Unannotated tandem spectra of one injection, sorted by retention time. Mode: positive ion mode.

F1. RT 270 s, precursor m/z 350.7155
84.055 <39> / 86.095 <314> / 106.065 <221> / 114.035 <79> / 118.084 <51> / 129.065 <38> / 132.048 <40> / 132.104 <46> / 141.104 <79> / 144.119 <42> / 156.101 <79> / 160.041 <277> / 162.041 <39> / 169.134 <45> / 183.109 <72> / 187.099 <38> / 197.132 <97> / 199.182 <101> / 201.123 <1000> / 202.125 <149> / 213.075 <50> / 214.153 <45> / 227.176 <47> / 229.117 <476> / 230.119 <56> / 235.103 <73> / 242.149 <139> / 252.144 <40> / 296.191 <105> / 298.165 <53> / 298.195 <42> / 310.208 <53> / 314.205 <50> / 324.191 <40> / 342.207 <41> / 343.194 <62>

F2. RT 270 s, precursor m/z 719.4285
227.173 <116> / 229.152 <298> / 243.131 <171> / 246.091 <440> / 341.216 <109> / 358.217 <249> / 359.174 <870> / 360.176 <129> / 360.217 <139> / 376.190 <135> / 441.294 <169> / 444.258 <222> / 455.235 <125> / 458.234 <177> / 471.291 <156> / 472.257 <1000> / 473.261 <229> / 473.292 <174> / 543.329 <134> / 554.308 <144> / 556.319 <102> / 570.363 <224> / 571.326 <907> / 572.328 <269> / 573.328 <221> / 574.324 <158> / 586.317 <101> / 586.379 <103> / 600.355 <117> / 601.352 <99> / 710.916 <100> / 715.756 <103> / 716.408 <216> / 717.413 <802> / 717.742 <499> / 719.424 <613>

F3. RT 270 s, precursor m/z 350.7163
86.098 <236> / 103.052 <72> / 106.068 <250> / 112.084 <72> / 114.038 <165> / 124.047 <63> / 124.076 <79> / 127.047 <73> / 142.050 <63> / 144.084 <68> / 151.094 <70> / 154.066 <69> / 156.103 <110> / 159.111 <115> / 160.042 <215> / 164.103 <115> / 165.050 <105> / 181.082 <74> / 182.114 <80> / 191.085 <75> / 197.128 <109> / 201.122 <1000> / 202.125 <234> / 207.004 <70> / 214.152 <67> / 229.117 <856> / 230.135 <79> / 242.154 <130> / 254.082 <78> / 269.184 <64> / 279.013 <84> / 298.166 <70> / 305.092 <90> / 315.190 <127> / 338.199 <64> / 349.149 <68>

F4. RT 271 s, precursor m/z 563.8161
86.098 <385> / 120.080 <750> / 129.103 <329> / 130.067 <245> / 136.074 <304> / 166.082 <425> / 173.126 <917> / 197.126 <299> / 201.118 <246> / 215.140 <536> / 228.130 <254> / 229.154 <408> / 230.072 <281> / 230.163 <232> / 233.108 <254> / 245.185 <442> / 246.129 <241> / 251.155 <230> / 254.156 <797> / 261.160 <367> / 302.154 <261> / 302.181 <275> / 312.158 <710> / 313.129 <284> / 313.166 <308> / 332.162 <241> / 342.690 <230> / 351.699 <1000> / 373.230 <486> / 379.235 <729> / 390.236 <263> / 402.159 <236> / 407.228 <574> / 408.248 <459> / 417.257 <261> / 491.199 <232>

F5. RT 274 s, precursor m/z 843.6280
86.097 <135> / 187.108 <294> / 194.098 <147> / 200.137 <220> / 279.168 <133> / 288.155 <152> / 317.193 <130> / 409.174 <131> / 511.271 <132> / 518.219 <143> / 653.412 <130> / 675.529 <135> / 714.385 <137> / 721.696 <141> / 746.340 <145> / 760.406 <152> / 783.398 <140> / 797.389 <137> / 811.414 <170> / 817.204 <133> / 839.117 <144> / 839.419 <145> / 839.467 <214> / 839.966 <363> / 840.455 <368> / 840.800 <142> / 840.958 <221> / 841.436 <193> / 841.498 <138> / 843.626 <1000>

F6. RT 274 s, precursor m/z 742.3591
104.069 <207> / 116.065 <253> / 118.087 <197> / 129.102 <217> / 185.168 <261> / 215.137 <353> / 229.060 <258> / 229.168 <212> / 245.136 <188> / 246.090 <400> / 263.136 <341> / 288.195 <231> / 300.163 <214> / 361.172 <307> / 473.245 <197> / 482.264 <188> / 512.666 <211> / 513.287 <239> / 514.279 <244> / 568.268 <195> / 576.296 <244> / 579.301 <353> / 615.363 <193> / 625.368 <249> / 681.946 <236> / 688.025 <243> / 694.310 <231> / 701.193 <202> / 734.350 <207> / 734.679 <217> / 738.057 <188> / 740.062 <219> / 740.284 <243> / 740.344 <311> / 740.383 <341> / 742.358 <1000>

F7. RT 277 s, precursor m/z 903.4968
120.084 <169> / 123.083 <76> / 136.075 <96> / 143.118 <71> / 186.073 <81> / 213.161 <76> / 226.160 <88> / 229.114 <93> / 229.151 <90> / 245.177 <84> / 265.172 <99> / 342.207 <216> / 441.200 <84> / 441.265 <158> / 442.276 <102> / 475.254 <71> / 477.271 <322> / 478.263 <83> / 558.182 <89> / 560.334 <113> / 580.258 <73> / 588.337 <290> / 589.267 <114> / 697.404 <73> / 770.833 <82> / 779.355 <75> / 783.893 <87> / 827.447 <78> / 842.070 <76> / 843.960 <73> / 882.785 <87> / 887.461 <71> / 894.844 <80> / 899.043 <90> / 901.507 <125> / 903.495 <1000>

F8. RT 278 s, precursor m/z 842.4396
86.098 <52> / 120.081 <51> / 229.153 <80> / 233.162 <47> / 267.134 <76> / 276.130 <101> / 279.169 <112> / 343.211 <63> / 615.297 <53> / 615.347 <59> / 663.367 <50> / 680.334 <100> / 681.348 <62> / 696.377 <104> / 697.362 <55> / 702.350 <60> / 703.358 <67> / 708.032 <46> / 723.377 <83> / 745.852 <48> / 750.813 <46> / 751.394 <61> / 759.901 <182> / 760.399 <73> / 761.398 <83> / 833.103 <46> / 834.430 <58> / 838.717 <51> / 839.091 <46> / 839.416 <82> / 839.513 <67> / 840.003 <48> / 840.390 <53> / 840.449 <161> / 840.795 <50> / 842.439 <1000>

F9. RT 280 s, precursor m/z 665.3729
86.097 <134> / 120.085 <35> / 129.100 <35> / 136.076 <92> / 169.099 <38> / 173.129 <1000> / 174.133 <48> / 201.124 <371> / 215.136 <38> / 260.201 <75> / 263.099 <54> / 270.145 <39> / 282.184 <73> / 288.156 <135> / 289.160 <36> / 332.157 <71> / 409.254 <46> / 428.286 <385> / 429.291 <84> / 443.243 <38> / 445.250 <56> / 457.765 <41> / 531.282 <51> / 580.282 <36> / 588.805 <126> / 589.294 <49> / 589.805 <36> / 591.347 <264> / 592.347 <97> / 645.345 <59> / 645.842 <51> / 646.341 <86> / 659.040 <69> / 659.377 <56> / 659.692 <42> / 665.369 <86>

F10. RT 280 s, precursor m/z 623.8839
102.053 <51> / 120.080 <153> / 143.090 <54> / 143.126 <52> / 157.132 <74> / 182.076 <51> / 187.144 <1000> / 199.182 <51> / 215.138 <404> / 216.133 <76> / 217.085 <54> / 231.168 <77> / 232.109 <82> / 247.114 <113> / 248.113 <56> / 253.128 <54> / 255.151 <56> / 261.158 <87> / 263.133 <103> / 270.142 <89> / 302.171 <161> / 357.175 <189> / 456.239 <67> / 489.287 <64> / 490.218 <56> / 496.341 <51> / 557.307 <63> / 557.328 <67> / 571.117 <56> / 579.112 <77> / 595.152 <77> / 608.077 <54> / 614.839 <57> / 619.662 <52> / 620.997 <83> / 622.027 <124>

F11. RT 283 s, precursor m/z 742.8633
86.095 <63> / 104.051 <52> / 118.085 <40> / 161.091 <53> / 189.084 <68> / 201.066 <43> / 202.083 <54> / 229.063 <42> / 246.090 <395> / 246.143 <56> / 288.202 <119> / 315.113 <80> / 333.121 <291> / 334.122 <56> / 417.244 <68> / 434.184 <42> / 435.165 <127> / 436.167 <44> / 448.215 <52> / 452.197 <56> / 462.176 <111> / 463.179 <74> / 480.188 <78> / 564.310 <187> / 565.312 <60> / 579.252 <83> / 620.808 <45> / 659.409 <89> / 677.312 <53> / 677.392 <67> / 677.839 <40> / 693.296 <47> / 733.854 <58> / 734.357 <155> / 734.854 <77> / 742.865 <1000>

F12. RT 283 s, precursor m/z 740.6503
104.051 <260> / 129.102 <236> / 143.082 <247> / 161.093 <208> / 218.096 <225> / 229.069 <195> / 246.089 <1000> / 246.140 <158> / 288.202 <522> / 333.123 <524> / 334.120 <163> / 417.241 <377> / 435.164 <348> / 448.215 <203> / 452.197 <355> / 462.175 <452> / 463.173 <299> / 480.187 <552> / 481.193 <161> / 551.265 <181> / 560.339 <199> / 562.226 <225> / 564.317 <737> / 565.321 <266> / 579.258 <322> / 620.320 <163> / 659.408 <236> / 671.692 <230> / 677.324 <203> / 677.393 <232> / 677.828 <415> / 733.869 <146> / 734.359 <741> / 734.860 <225> / 740.646 <164>

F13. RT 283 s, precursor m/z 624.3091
145.051 <49> / 159.092 <50> / 166.086 <55> / 172.111 <59> / 185.164 <224> / 187.143 <71> / 197.160 <56> / 200.168 <47> / 211.139 <58> / 213.160 <101> / 214.167 <53> / 221.109 <47> / 233.097 <69> / 247.110 <1000> / 248.115 <82> / 278.173 <49> / 300.167 <74> / 329.177 <58> / 351.137 <45> / 397.272 <74> / 408.978 <48> / 411.239 <67> / 412.726 <52> / 511.197 <46> / 514.315 <46> / 525.738 <46> / 527.259 <59> / 549.780 <46> / 550.282 <47> / 582.060 <65> / 582.317 <55> / 584.326 <49> / 590.837 <48> / 621.346 <48> / 622.030 <157>

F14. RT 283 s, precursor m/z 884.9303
110.026 <69> / 185.163 <62> / 217.129 <81> / 229.155 <114> / 326.208 <96> / 329.146 <146> / 363.154 <185> / 399.203 <72> / 530.299 <113> / 550.268 <64> / 589.031 <75> / 596.787 <63> / 625.518 <63> / 670.065 <63> / 701.294 <62> / 703.383 <98> / 764.858 <64> / 771.400 <63> / 796.888 <103> / 797.392 <95> / 798.394 <68> / 813.401 <86> / 823.104 <75> / 827.773 <72> / 830.392 <65> / 832.405 <96> / 832.909 <70> / 833.410 <65> / 833.914 <93> / 869.463 <62> / 876.959 <62> / 880.786 <65> / 881.984 <101> / 882.315 <93> / 882.965 <63> / 884.930 <1000>

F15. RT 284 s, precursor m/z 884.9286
177.086 <180> / 215.136 <62> / 229.152 <86> / 231.171 <107> / 258.104 <117> / 306.130 <95> / 345.132 <73> / 349.155 <307> / 363.150 <233> / 399.204 <80> / 434.189 <81> / 442.234 <58> / 448.219 <83> / 449.222 <56> / 463.919 <59> / 530.292 <68> / 547.263 <79> / 547.288 <94> / 631.280 <58> / 677.291 <94> / 704.365 <109> / 731.389 <77> / 732.361 <69> / 757.400 <56> / 762.365 <80> / 788.883 <66> / 796.882 <137> / 797.386 <180> / 813.422 <112> / 832.403 <182> / 832.905 <104> / 832.964 <90> / 833.393 <67> / 875.932 <56> / 883.282 <55> / 884.936 <1000>

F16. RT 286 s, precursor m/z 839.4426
136.071 <157> / 267.136 <154> / 276.119 <183> / 331.136 <224> / 344.173 <108> / 347.156 <205> / 349.143 <137> / 381.177 <274> / 461.242 <155> / 494.262 <323> / 495.270 <150> / 527.845 <108> / 536.261 <107> / 539.280 <190> / 592.819 <113> / 637.642 <108> / 640.365 <126> / 649.361 <156> / 654.336 <112> / 668.832 <105> / 706.376 <127> / 706.862 <102> / 746.583 <107> / 756.900 <128> / 784.083 <112> / 796.890 <251> / 797.388 <136> / 805.198 <124> / 830.940 <180> / 836.172 <102> / 836.595 <133> / 837.435 <112> / 837.502 <158> / 837.702 <108> / 837.756 <144> / 839.450 <1000>

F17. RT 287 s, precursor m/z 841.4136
120.082 <169> / 174.090 <49> / 202.081 <83> / 219.097 <74> / 276.132 <59> / 277.115 <50> / 298.140 <64> / 321.158 <78> / 331.136 <114> / 347.155 <135> / 349.148 <201> / 350.151 <97> / 362.187 <52> / 363.163 <56> / 408.228 <54> / 448.222 <138> / 472.251 <57> / 583.824 <59> / 616.339 <110> / 677.307 <70> / 688.782 <72> / 703.860 <124> / 704.360 <62> / 704.884 <54> / 745.370 <73> / 757.411 <55> / 782.870 <55> / 790.389 <121> / 796.883 <185> / 797.403 <124> / 830.365 <53> / 832.933 <49> / 838.913 <83> / 839.159 <49> / 839.443 <209> / 841.410 <1000>

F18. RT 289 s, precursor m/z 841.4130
120.080 <166> / 136.079 <195> / 175.069 <181> / 202.088 <208> / 227.175 <215> / 228.136 <176> / 295.131 <146> / 315.141 <156> / 321.160 <200> / 349.145 <155> / 417.235 <155> / 448.226 <312> / 457.711 <134> / 471.240 <224> / 535.154 <149> / 562.249 <136> / 574.326 <134> / 649.344 <155> / 659.296 <150> / 695.346 <204> / 703.854 <224> / 704.362 <194> / 711.382 <156> / 762.431 <130> / 772.447 <129> / 796.255 <167> / 796.890 <374> / 803.785 <135> / 808.667 <129> / 827.002 <157> / 832.403 <150> / 837.098 <130> / 838.923 <236> / 839.183 <142> / 839.443 <184> / 841.420 <1000>

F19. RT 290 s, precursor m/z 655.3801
86.097 <190> / 120.081 <633> / 129.100 <241> / 133.087 <165> / 166.086 <487> / 186.124 <165> / 200.137 <148> / 201.122 <155> / 212.102 <490> / 227.178 <145> / 229.156 <291> / 231.166 <172> / 240.136 <208> / 242.150 <189> / 243.136 <165> / 246.090 <697> / 325.182 <247> / 326.187 <168> / 345.154 <159> / 359.178 <661> / 360.177 <204> / 425.235 <159> / 440.287 <266> / 442.267 <1000> / 443.266 <206> / 444.264 <191> / 458.240 <159> / 472.256 <954> / 473.258 <374> / 509.271 <309> / 543.327 <182> / 554.296 <224> / 571.323 <618> / 572.335 <154> / 622.354 <280> / 623.350 <141>

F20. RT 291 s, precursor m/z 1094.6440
103.062 <76> / 167.037 <102> / 204.081 <58> / 229.150 <128> / 278.155 <57> / 296.192 <68> / 330.162 <91> / 399.251 <53> / 439.281 <107> / 468.275 <61> / 471.142 <62> / 496.307 <125> / 497.313 <71> / 552.821 <58> / 594.307 <59> / 599.356 <93> / 638.348 <101> / 667.425 <107> / 673.359 <57> / 674.341 <51> / 797.409 <52> / 819.934 <51> / 866.500 <191> / 866.981 <55> / 867.525 <115> / 868.470 <73> / 894.568 <48> / 913.945 <69> / 921.518 <76> / 975.526 <52> / 981.506 <62> / 1051.578 <71> / 1079.554 <54> / 1092.530 <91> / 1093.062 <72> / 1094.645 <1000>

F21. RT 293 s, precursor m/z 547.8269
85.047 <46> / 86.098 <44> / 120.086 <83> / 155.077 <48> / 166.092 <42> / 169.134 <43> / 173.129 <166> / 188.103 <47> / 201.124 <102> / 224.928 <47> / 229.154 <1000> / 268.160 <46> / 298.172 <72> / 300.165 <48> / 314.013 <42> / 314.198 <52> / 325.186 <43> / 328.961 <49> / 335.110 <49> / 352.137 <45> / 353.694 <53> / 354.210 <57> / 382.265 <49> / 399.730 <52> / 410.274 <49> / 441.242 <110> / 451.269 <42> / 468.245 <55> / 469.247 <59> / 486.255 <54> / 497.306 <44> / 505.787 <43> / 507.998 <44> / 509.988 <49> / 535.280 <43> / 540.304 <43>

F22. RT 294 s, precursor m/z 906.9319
105.056 <56> / 216.081 <66> / 229.153 <63> / 246.094 <55> / 255.148 <55> / 276.143 <57> / 279.167 <56> / 284.189 <62> / 408.221 <55> / 425.159 <63> / 579.268 <70> / 603.501 <60> / 618.767 <57> / 660.368 <58> / 731.926 <63> / 734.374 <103> / 737.376 <77> / 760.418 <60> / 769.363 <60> / 815.825 <59> / 840.638 <57> / 841.666 <66> / 861.134 <57> / 862.405 <56> / 869.451 <72> / 892.468 <65> / 894.440 <65> / 897.199 <79> / 897.485 <55> / 903.456 <57> / 904.440 <89> / 904.508 <70> / 904.653 <54> / 904.742 <54> / 904.955 <66> / 906.930 <1000>

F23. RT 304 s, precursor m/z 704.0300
120.081 <425> / 157.060 <189> / 174.087 <362> / 184.073 <151> / 202.083 <578> / 203.085 <78> / 207.115 <79> / 219.145 <112> / 229.152 <81> / 235.106 <110> / 304.127 <100> / 321.154 <120> / 331.138 <418> / 332.133 <150> / 339.288 <89> / 349.149 <738> / 350.151 <214> / 448.217 <358> / 449.216 <122> / 517.305 <148> / 522.301 <108> / 586.823 <70> / 611.800 <102> / 636.676 <98> / 636.998 <137> / 637.331 <66> / 660.260 <97> / 660.359 <271> / 660.858 <211> / 668.337 <89> / 668.841 <72> / 697.699 <86> / 698.029 <270> / 698.360 <217> / 698.695 <127> / 704.029 <1000>

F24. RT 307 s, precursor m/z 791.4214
129.099 <107> / 186.172 <65> / 221.110 <154> / 262.873 <78> / 276.143 <69> / 318.104 <65> / 340.261 <76> / 352.285 <70> / 375.211 <67> / 408.273 <72> / 422.209 <66> / 450.253 <69> / 505.801 <72> / 512.338 <71> / 513.801 <81> / 602.218 <74> / 603.536 <92> / 605.555 <1000> / 605.773 <70> / 606.549 <560> / 607.571 <89> / 608.559 <64> / 663.380 <65> / 663.706 <116> / 701.396 <73> / 704.371 <144> / 713.114 <74> / 736.147 <91> / 737.406 <114> / 761.913 <144> / 762.375 <84> / 772.893 <65> / 778.724 <78> / 780.679 <66> / 789.742 <203> / 791.420 <878>

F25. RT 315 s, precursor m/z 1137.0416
150.052 <48> / 215.145 <46> / 246.136 <34> / 247.111 <34> / 327.172 <36> / 361.276 <45> / 454.231 <35> / 514.245 <43> / 762.821 <32> / 777.871 <33> / 790.562 <39> / 806.055 <55> / 833.958 <57> / 855.275 <41> / 883.458 <40> / 955.477 <67> / 956.462 <52> / 965.752 <63> / 985.973 <37> / 986.930 <37> / 998.337 <39> / 1003.707 <36> / 1005.799 <42> / 1018.369 <39> / 1022.446 <35> / 1048.495 <35> / 1048.996 <34> / 1049.493 <94> / 1049.875 <47> / 1053.949 <60> / 1056.440 <57> / 1070.961 <33> / 1071.607 <35> / 1074.926 <39> / 1134.917 <34> / 1137.045 <1000>

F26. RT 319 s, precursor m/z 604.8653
107.082 <56> / 143.145 <71> / 166.071 <56> / 171.113 <69> / 198.072 <63> / 201.011 <66> / 213.099 <73> / 228.134 <332> / 229.152 <1000> / 230.156 <361> / 239.176 <56> / 243.136 <81> / 249.121 <54> / 292.191 <55> / 297.095 <68> / 304.150 <54> / 353.221 <62> / 357.180 <139> / 362.192 <70> / 365.224 <61> / 370.266 <59> / 397.178 <90> / 398.231 <62> / 399.242 <173> / 413.230 <54> / 428.911 <63> / 437.180 <56> / 441.226 <62> / 466.301 <62> / 470.258 <169> / 471.210 <54> / 471.271 <94> / 483.319 <82> / 511.320 <103> / 527.290 <61> / 585.321 <65>

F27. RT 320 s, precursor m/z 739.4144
86.098 <193> / 102.055 <154> / 120.085 <159> / 132.099 <129> / 171.114 <160> / 175.096 <139> / 197.079 <100> / 229.158 <135> / 243.133 <1000> / 244.137 <108> / 261.140 <307> / 284.196 <172> / 301.669 <95> / 303.138 <134> / 341.150 <123> / 356.210 <91> / 374.226 <198> / 413.240 <227> / 415.209 <128> / 487.311 <91> / 495.760 <139> / 556.295 <90> / 576.301 <94> / 585.513 <113> / 603.249 <94> / 608.840 <108> / 616.346 <117> / 619.336 <95> / 645.973 <101> / 646.830 <105> / 647.307 <118> / 667.949 <99> / 673.369 <247> / 713.144 <103> / 736.434 <95> / 736.648 <91>

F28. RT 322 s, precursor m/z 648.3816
157.131 <36> / 181.061 <25> / 183.153 <29> / 200.139 <40> / 229.154 <1000> / 230.158 <127> / 244.088 <47> / 285.156 <30> / 287.170 <60> / 297.161 <27> / 313.225 <48> / 315.163 <87> / 342.234 <33> / 357.174 <37> / 372.192 <28> / 397.184 <30> / 400.250 <57> / 401.257 <31> / 410.230 <39> / 428.249 <91> / 457.268 <35> / 467.257 <43> / 470.255 <114> / 485.271 <87> / 486.273 <30> / 497.310 <33> / 553.344 <29> / 555.804 <31> / 570.364 <32> / 592.919 <29> / 598.359 <121> / 599.328 <36> / 617.133 <43> / 619.535 <26> / 634.195 <46> / 640.366 <53>

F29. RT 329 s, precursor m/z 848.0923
86.095 <75> / 120.082 <120> / 133.059 <68> / 189.069 <67> / 200.132 <54> / 203.084 <83> / 213.158 <78> / 229.157 <55> / 260.104 <103> / 260.161 <60> / 288.155 <51> / 301.148 <56> / 302.157 <75> / 345.197 <99> / 373.205 <89> / 374.192 <86> / 386.714 <53> / 448.219 <48> / 522.303 <52> / 524.239 <62> / 627.202 <57> / 703.358 <69> / 719.050 <53> / 723.713 <51> / 724.028 <80> / 729.975 <50> / 736.806 <49> / 798.344 <65> / 808.002 <184> / 809.002 <73> / 810.228 <52> / 810.375 <55> / 844.146 <74> / 844.381 <75> / 845.944 <60> / 848.090 <1000>

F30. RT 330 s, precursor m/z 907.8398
87.099 <77> / 136.070 <79> / 184.925 <79> / 203.073 <70> / 203.135 <78> / 274.147 <67> / 277.154 <99> / 283.010 <72> / 298.085 <66> / 452.737 <79> / 553.274 <73> / 613.830 <66> / 623.322 <74> / 629.348 <93> / 632.219 <77> / 649.722 <79> / 665.391 <90> / 681.144 <73> / 691.102 <95> / 695.451 <103> / 721.356 <85> / 778.424 <70> / 789.308 <73> / 809.127 <70> / 809.794 <97> / 818.201 <72> / 828.797 <66> / 843.547 <66> / 864.500 <70> / 868.442 <116> / 868.801 <89> / 875.101 <81> / 887.086 <67> / 893.091 <128> / 907.836 <1000>

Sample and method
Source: Homo sapiens
Instrument: maXis
Material: sputum
Extract: ethyl acetate and methanol
Method: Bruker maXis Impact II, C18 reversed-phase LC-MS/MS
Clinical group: cystic fibrosis
Data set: Longitudinal CF Sputum Samples
